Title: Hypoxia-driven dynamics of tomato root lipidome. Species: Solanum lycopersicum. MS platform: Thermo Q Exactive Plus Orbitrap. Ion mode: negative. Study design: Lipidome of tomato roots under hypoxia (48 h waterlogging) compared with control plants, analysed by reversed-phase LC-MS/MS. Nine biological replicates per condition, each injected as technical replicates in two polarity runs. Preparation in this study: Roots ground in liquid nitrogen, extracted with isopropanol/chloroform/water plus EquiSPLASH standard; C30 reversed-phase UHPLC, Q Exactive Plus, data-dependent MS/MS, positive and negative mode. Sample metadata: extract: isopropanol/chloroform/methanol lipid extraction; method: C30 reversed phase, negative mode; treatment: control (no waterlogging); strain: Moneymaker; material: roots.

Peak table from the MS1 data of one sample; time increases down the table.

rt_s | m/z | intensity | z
625 | 332.855 | 1.2e5 | -
625 | 144.865 | 1.0e5 | -
625 | 228.854 | 8.4e4 | -
625 | 132.899 | 7.6e4 | -
627 | 100.925 | 6.0e5 | -
627 | 201.859 | 5.9e5 | -
627 | 222.878 | 5.7e5 | -
627 | 621.438 | 5.4e5 | 1
627 | 136.891 | 5.1e5 | -
627 | 256.906 | 4.5e5 | -
627 | 219.878 | 3.9e5 | -
627 | 336.856 | 3.7e5 | 1
627 | 550.388 | 2.7e5 | 1
627 | 198.864 | 2.6e5 | -
627 | 190.888 | 2.5e5 | -
627 | 221.878 | 2.5e5 | -
627 | 260.899 | 2.4e5 | -
627 | 334.855 | 2.3e5 | -
627 | 218.878 | 2.1e5 | -
627 | 224.880 | 2.1e5 | -
627 | 333.856 | 2.1e5 | -
627 | 330.857 | 1.7e5 | -
627 | 274.896 | 1.6e5 | 1
627 | 335.856 | 1.5e5 | -
627 | 192.890 | 1.2e5 | -
627 | 116.931 | 1.2e5 | -
627 | 242.906 | 1.1e5 | -
627 | 116.886 | 1.0e5 | -
627 | 115.941 | 9.0e4 | -
627 | 189.888 | 8.4e4 | -
627 | 212.849 | 7.6e4 | -
627 | 246.824 | 5.7e4 | -
628 | 806.498 | 2.7e5 | 1
628 | 135.894 | 1.8e5 | -
628 | 157.900 | 1.7e5 | -
628 | 214.909 | 1.1e5 | -
628 | 644.181 | 8.5e4 | -
628 | 183.934 | 7.0e4 | -
630 | 817.488 | 9.7e4 | -
630 | 645.283 | 8.2e4 | 1
630 | 548.356 | 7.7e4 | -
632 | 705.341 | 4.1e5 | 1
632 | 117.924 | 2.3e5 | -
632 | 163.033 | 9.4e4 | -
633 | 659.351 | 4.8e5 | 1
633 | 574.452 | 6.0e4 | -
635 | 115.959 | 1.8e5 | 1
635 | 159.039 | 1.3e5 | -
635 | 481.369 | 1.1e5 | 1
635 | 144.980 | 9.2e4 | -
635 | 141.018 | 7.2e4 | -
636 | 112.990 | 1.2e5 | -
636 | 810.530 | 1.1e5 | -
636 | 811.533 | 9.3e4 | -
636 | 629.127 | 7.2e4 | 1
636 | 529.348 | 5.8e4 | -
638 | 355.322 | 6.4e5 | 1
638 | 115.915 | 1.9e5 | -
638 | 158.968 | 1.7e5 | -
638 | 112.981 | 1.6e5 | -
638 | 643.179 | 1.6e5 | -
638 | 115.880 | 1.4e5 | -
638 | 114.989 | 1.3e5 | -
638 | 112.946 | 1.3e5 | -
638 | 144.916 | 9.4e4 | -
638 | 158.911 | 8.7e4 | -
638 | 789.517 | 7.0e4 | -
640 | 158.969 | 1.4e5 | -
641 | 213.910 | 3.0e5 | -
641 | 116.924 | 1.3e5 | -
641 | 159.041 | 1.1e5 | -
641 | 228.906 | 1.0e5 | -
641 | 244.849 | 9.1e4 | -
641 | 112.998 | 6.8e4 | -
641 | 301.904 | 6.5e4 | -
643 | 772.514 | 2.8e5 | 1
643 | 115.961 | 1.8e5 | -
643 | 200.851 | 1.6e5 | -
643 | 729.472 | 1.1e5 | 1
643 | 116.969 | 8.9e4 | -
643 | 805.488 | 8.9e4 | -
643 | 332.827 | 5.9e4 | -
644 | 144.928 | 1.1e5 | -
644 | 543.363 | 7.7e4 | -
646 | 767.488 | 4.4e5 | 1
646 | 557.400 | 1.6e5 | 1
646 | 116.931 | 1.1e5 | -
646 | 150.990 | 6.0e4 | -
649 | 130.928 | 4.8e5 | -
649 | 117.924 | 2.3e5 | -
649 | 176.912 | 1.0e5 | -
649 | 206.883 | 5.8e4 | -
651 | 199.850 | 6.5e5 | -
651 | 303.899 | 5.6e5 | 1
651 | 113.023 | 2.7e5 | -
651 | 443.310 | 1.9e5 | 1
651 | 101.940 | 1.8e5 | -
651 | 115.916 | 1.7e5 | -
651 | 112.980 | 1.5e5 | -
652 | 618.478 | 1.1e5 | 1
652 | 824.545 | 7.5e4 | 1
654 | 197.856 | 7.9e4 | -
655 | 798.530 | 4.7e5 | 1
657 | 159.982 | 6.5e4 | -
659 | 722.477 | 1.9e5 | 1
659 | 115.915 | 1.7e5 | -
659 | 418.877 | 9.5e4 | -
660 | 134.921 | 2.5e5 | -
662 | 280.898 | 6.0e4 | -
663 | 417.876 | 2.2e5 | -
663 | 115.879 | 1.8e5 | -
663 | 112.945 | 1.8e5 | -
663 | 158.980 | 1.7e5 | -
663 | 116.932 | 1.0e5 | -
663 | 144.959 | 9.3e4 | -
663 | 717.472 | 8.2e4 | 1
663 | 112.998 | 7.2e4 | -
663 | 120.921 | 5.7e4 | -
665 | 226.978 | 4.2e5 | -
665 | 134.921 | 2.5e5 | -
665 | 117.924 | 2.2e5 | -
665 | 158.909 | 1.6e5 | -
665 | 210.916 | 1.4e5 | -
665 | 116.886 | 1.1e5 | -
665 | 144.866 | 9.7e4 | -
665 | 193.931 | 7.4e4 | -
665 | 413.191 | 6.5e4 | -
665 | 793.513 | 6.2e4 | -
665 | 294.951 | 5.9e4 | -
667 | 100.925 | 5.3e5 | -
667 | 411.221 | 2.9e5 | 1
667 | 456.219 | 2.9e5 | 1
667 | 684.462 | 2.1e5 | 1
667 | 112.988 | 1.7e5 | -
667 | 744.527 | 1.2e5 | 1
667 | 159.041 | 1.2e5 | -
667 | 248.960 | 8.8e4 | -
667 | 527.453 | 8.3e4 | -
667 | 311.296 | 7.4e4 | -
667 | 116.969 | 6.9e4 | -
667 | 132.928 | 5.6e4 | -
668 | 130.928 | 4.5e5 | -
668 | 815.499 | 2.8e5 | 1
668 | 794.498 | 1.8e5 | 1
668 | 158.969 | 1.7e5 | -
668 | 526.448 | 1.4e5 | -
668 | 841.514 | 1.1e5 | 1
668 | 640.426 | 6.8e4 | -
668 | 119.933 | 5.7e4 | -
670 | 920.596 | 1.5e5 | 1
670 | 652.457 | 1.1e5 | 1
670 | 407.169 | 8.5e4 | -
670 | 437.206 | 5.7e4 | -
671 | 819.503 | 1.2e5 | 1
671 | 597.189 | 1.1e5 | 1
671 | 792.519 | 6.4e4 | -
673 | 776.554 | 1.7e5 | 1
673 | 741.472 | 6.3e4 | 1
675 | 127.039 | 5.8e4 | -
676 | 113.023 | 1.6e5 | -
679 | 112.944 | 8.4e4 | -
681 | 146.922 | 3.0e5 | -
681 | 710.477 | 1.1e5 | -
681 | 447.305 | 9.6e4 | -
681 | 828.557 | 8.6e4 | -
681 | 764.527 | 6.8e4 | -
683 | 973.475 | 9.0e4 | -
683 | 972.476 | 5.8e4 | -
685 | 887.514 | 2.0e5 | 1
686 | 877.216 | 1.6e5 | 1
687 | 557.379 | 7.1e4 | 1
689 | 983.596 | 5.4e5 | 1
689 | 481.369 | 2.0e5 | -
689 | 933.505 | 1.9e5 | 1
689 | 482.372 | 1.1e5 | -
691 | 142.928 | 5.2e5 | -
691 | 112.980 | 1.4e5 | -
691 | 789.516 | 1.0e5 | -
692 | 160.935 | 1.0e5 | -
694 | 189.920 | 6.3e5 | -
694 | 113.988 | 5.7e5 | -
694 | 564.404 | 4.5e5 | 1
694 | 115.915 | 1.4e5 | -
694 | 160.892 | 1.1e5 | -
694 | 146.938 | 9.3e4 | -
694 | 144.916 | 7.7e4 | -
694 | 274.896 | 7.7e4 | -
695 | 100.925 | 5.2e5 | -
695 | 259.901 | 4.3e5 | -
695 | 199.850 | 4.0e5 | -
695 | 303.899 | 3.5e5 | 1
695 | 201.858 | 2.8e5 | -
695 | 226.978 | 2.6e5 | -
695 | 256.906 | 2.3e5 | -
695 | 158.968 | 1.5e5 | -
695 | 756.483 | 1.5e5 | 1
695 | 341.857 | 1.2e5 | -
695 | 260.899 | 1.2e5 | -
695 | 417.876 | 1.1e5 | -
695 | 330.857 | 1.1e5 | -
695 | 116.931 | 9.3e4 | -
695 | 257.909 | 9.2e4 | -
695 | 144.865 | 8.1e4 | -
695 | 242.906 | 7.2e4 | -
695 | 116.923 | 6.6e4 | -
695 | 161.893 | 5.9e4 | -
695 | 244.849 | 5.8e4 | -
697 | 783.515 | 4.5e5 | 1
697 | 130.928 | 4.1e5 | -
697 | 851.502 | 2.0e5 | 1
697 | 897.492 | 1.8e5 | 1
697 | 200.851 | 1.3e5 | -
697 | 116.924 | 1.2e5 | -
697 | 144.928 | 9.3e4 | -
697 | 838.525 | 7.9e4 | -
697 | 116.969 | 7.5e4 | -
697 | 190.921 | 7.3e4 | -
697 | 144.980 | 6.9e4 | -
697 | 127.039 | 6.8e4 | -
697 | 765.519 | 5.8e4 | -
699 | 569.379 | 2.7e5 | 1
699 | 115.915 | 1.5e5 | -
699 | 703.346 | 1.3e5 | 1
699 | 819.501 | 1.1e5 | -
699 | 657.356 | 8.9e4 | 1
699 | 740.525 | 7.3e4 | -
699 | 407.169 | 6.1e4 | -
699 | 729.362 | 5.9e4 | -
700 | 543.363 | 5.9e5 | 1
700 | 643.179 | 2.4e5 | 1
700 | 812.546 | 1.6e5 | -
700 | 589.369 | 1.2e5 | 1
700 | 615.384 | 5.8e4 | -
702 | 597.410 | 2.5e5 | 1
702 | 112.998 | 7.4e4 | -
702 | 643.415 | 7.3e4 | -
705 | 791.533 | 1.1e5 | -
705 | 813.549 | 9.3e4 | -
705 | 116.924 | 9.1e4 | -
705 | 693.437 | 6.7e4 | -
707 | 146.921 | 3.3e5 | -
707 | 369.338 | 2.6e5 | 1
708 | 698.477 | 4.8e5 | 1
708 | 836.419 | 8.0e4 | 1
710 | 571.395 | 2.1e5 | 1
710 | 885.423 | 1.1e5 | 1
710 | 884.422 | 7.1e4 | -
713 | 113.023 | 1.8e5 | -
713 | 731.487 | 1.7e5 | -
713 | 294.180 | 7.6e4 | -
715 | 769.503 | 4.7e5 | 1
715 | 774.530 | 4.3e5 | 1
716 | 503.332 | 2.2e5 | 1
716 | 728.488 | 9.8e4 | 1
716 | 829.514 | 7.9e4 | 1
718 | 130.928 | 3.9e5 | -
718 | 117.924 | 2.4e5 | -
718 | 617.309 | 1.7e5 | 1
718 | 115.961 | 1.6e5 | -
718 | 159.041 | 1.6e5 | -
718 | 158.911 | 1.3e5 | -
718 | 115.880 | 1.3e5 | -
718 | 571.319 | 1.1e5 | 1
718 | 148.938 | 1.0e5 | -
718 | 384.263 | 8.4e4 | -
718 | 116.969 | 8.2e4 | -
718 | 325.059 | 6.7e4 | -
719 | 158.968 | 2.3e5 | -
719 | 115.941 | 8.9e4 | -
721 | 100.925 | 5.6e5 | -
721 | 131.914 | 3.2e5 | 1
721 | 128.927 | 2.2e5 | -
721 | 102.936 | 7.1e4 | -
723 | 838.561 | 5.3e5 | 1
723 | 115.915 | 1.7e5 | -
723 | 116.924 | 1.2e5 | -
723 | 127.039 | 7.9e4 | -
724 | 754.503 | 3.6e5 | 1
724 | 158.909 | 1.8e5 | -
726 | 483.196 | 1.2e5 | 1
726 | 144.959 | 1.0e5 | -
726 | 889.630 | 6.1e4 | 1
727 | 826.530 | 6.3e5 | 1
727 | 130.928 | 4.8e5 | -
727 | 340.237 | 3.0e5 | 1
727 | 383.260 | 2.8e5 | -
727 | 102.931 | 2.3e5 | -
727 | 858.468 | 1.5e5 | 1
727 | 748.515 | 1.3e5 | 1
727 | 870.526 | 9.3e4 | 1
727 | 100.929 | 6.2e4 | -
727 | 585.410 | 5.8e4 | -
727 | 816.463 | 5.6e4 | -
729 | 158.981 | 2.2e5 | -
729 | 115.879 | 2.0e5 | -
729 | 158.980 | 1.7e5 | -
729 | 116.931 | 1.1e5 | -
729 | 132.872 | 6.2e4 | -
731 | 134.921 | 3.1e5 | -
731 | 118.935 | 2.4e5 | -
731 | 145.926 | 1.9e5 | -
731 | 159.039 | 1.8e5 | -
731 | 112.988 | 1.7e5 | -
731 | 597.189 | 1.4e5 | 1
731 | 160.990 | 1.3e5 | -
731 | 629.127 | 1.0e5 | -
731 | 437.206 | 9.6e4 | -
731 | 144.978 | 8.5e4 | -
731 | 159.982 | 7.4e4 | -
731 | 783.600 | 6.6e4 | 1
731 | 189.888 | 6.4e4 | -
731 | 100.936 | 5.6e4 | -
732 | 160.917 | 3.1e5 | -
732 | 147.920 | 2.6e5 | -
732 | 101.923 | 1.8e5 | -
732 | 118.931 | 1.4e5 | -
732 | 144.928 | 1.1e5 | -
732 | 115.941 | 9.3e4 | -
732 | 407.169 | 7.8e4 | -
732 | 583.137 | 7.2e4 | -
734 | 724.493 | 2.2e5 | 1
734 | 101.940 | 1.5e5 | -
734 | 176.912 | 1.0e5 | -
734 | 159.893 | 8.9e4 | -
735 | 136.891 | 2.7e5 | -
735 | 260.899 | 1.8e5 | -
735 | 342.855 | 1.7e5 | -
735 | 115.880 | 1.5e5 | -
735 | 112.946 | 1.4e5 | -
735 | 113.024 | 1.2e5 | -
735 | 158.911 | 1.1e5 | -
735 | 795.530 | 9.5e4 | -
735 | 111.007 | 6.9e4 | -
735 | 158.892 | 5.7e4 | -
737 | 303.899 | 4.7e5 | 1
737 | 226.978 | 3.9e5 | -
737 | 134.921 | 2.6e5 | -
737 | 336.856 | 2.4e5 | -
737 | 334.855 | 1.7e5 | -
737 | 210.916 | 1.5e5 | -
737 | 112.981 | 1.5e5 | -
737 | 257.908 | 9.9e4 | -
737 | 144.980 | 8.7e4 | -
737 | 340.860 | 6.7e4 | -
737 | 293.870 | 5.8e4 | -
737 | 343.853 | 5.7e4 | -
739 | 259.901 | 6.4e5 | -
739 | 199.850 | 5.4e5 | -
739 | 118.926 | 4.4e5 | 1
739 | 201.858 | 3.6e5 | -
739 | 256.906 | 3.2e5 | -
739 | 213.910 | 2.9e5 | 1
739 | 198.864 | 1.8e5 | -
739 | 341.857 | 1.5e5 | -
739 | 333.856 | 1.4e5 | -
739 | 119.923 | 1.4e5 | -
739 | 274.896 | 1.3e5 | -
739 | 647.389 | 9.0e4 | 1
739 | 332.855 | 8.5e4 | -
739 | 261.914 | 7.7e4 | -
739 | 197.856 | 7.6e4 | -
739 | 115.925 | 7.1e4 | -
739 | 320.861 | 6.7e4 | -
739 | 164.895 | 6.6e4 | -
739 | 244.849 | 6.3e4 | -
739 | 206.883 | 6.3e4 | -
740 | 796.513 | 2.8e5 | 1
740 | 417.876 | 1.9e5 | 1
740 | 770.498 | 1.2e5 | 1
740 | 114.989 | 1.2e5 | -
740 | 160.935 | 1.2e5 | -
740 | 116.924 | 1.2e5 | -
740 | 135.894 | 1.0e5 | -
740 | 144.928 | 1.0e5 | -
740 | 116.886 | 9.9e4 | -
740 | 335.856 | 9.8e4 | -
740 | 338.858 | 9.7e4 | -
740 | 228.906 | 9.6e4 | -
740 | 144.866 | 9.5e4 | -
740 | 202.857 | 9.4e4 | -
740 | 242.906 | 7.6e4 | -
740 | 307.904 | 7.4e4 | -
740 | 214.909 | 6.7e4 | -
742 | 100.925 | 5.9e5 | -
742 | 145.930 | 5.5e5 | -
742 | 115.924 | 1.8e5 | -
742 | 157.900 | 1.5e5 | -
742 | 794.535 | 1.0e5 | -
742 | 156.894 | 9.9e4 | -
742 | 228.854 | 9.4e4 | -
742 | 557.379 | 8.6e4 | 1
742 | 146.930 | 8.4e4 | -
742 | 206.972 | 8.4e4 | -
743 | 130.928 | 4.1e5 | -
743 | 330.857 | 1.5e5 | -
743 | 113.024 | 1.3e5 | -
743 | 693.472 | 6.3e4 | -
743 | 705.472 | 5.9e4 | -
743 | 142.979 | 5.8e4 | -
745 | 817.515 | 2.3e5 | 1
